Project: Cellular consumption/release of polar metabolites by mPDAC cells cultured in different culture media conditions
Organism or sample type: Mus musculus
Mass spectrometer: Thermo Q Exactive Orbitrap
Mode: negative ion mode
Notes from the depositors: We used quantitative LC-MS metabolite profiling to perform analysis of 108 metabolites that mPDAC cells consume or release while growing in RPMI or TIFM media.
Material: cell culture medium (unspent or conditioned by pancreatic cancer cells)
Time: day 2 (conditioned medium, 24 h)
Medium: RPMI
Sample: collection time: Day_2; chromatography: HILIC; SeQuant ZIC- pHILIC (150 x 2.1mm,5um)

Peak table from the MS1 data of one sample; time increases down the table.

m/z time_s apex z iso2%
245.090 604 2.3e5 - -
127.019 604 6.0e4 - -
263.102 604 4.9e4 - -
307.010 604 3.9e4 - -
309.027 604 3.7e4 - -
404.953 604 3.0e4 - -
303.031 604 2.4e4 - -
201.042 604 2.2e4 - -
97.583 604 2.0e4 - -
209.016 604 2.0e4 - -
92.483 604 1.9e4 - -
153.029 605 8.9e4 - -
145.052 605 8.3e4 - -
127.000 605 5.6e4 - -
166.064 605 5.1e4 - -
275.120 605 4.1e4 - -
323.101 605 3.7e4 - -
302.975 606 1.8e5 - -
188.058 606 1.2e5 - -
150.088 606 5.8e4 - -
163.036 606 4.8e4 - -
341.033 606 2.5e4 - -
865.160 606 2.4e4 - -
447.026 606 2.2e4 - -
350.357 606 1.9e4 - -
82.030 607 1.0e5 - -
94.990 607 7.4e4 - -
197.086 607 7.1e4 - -
177.071 607 4.7e4 - -
144.031 607 3.4e4 - -
196.078 607 3.0e4 - -
317.003 607 2.9e4 - -
299.975 607 2.7e4 - -
131.062 607 2.3e4 - -
232.977 607 2.1e4 - -
272.970 607 2.0e4 - -
301.978 608 1.7e5 - -
131.036 608 1.5e5 - -
258.984 608 7.2e4 - -
369.048 608 6.4e4 - -
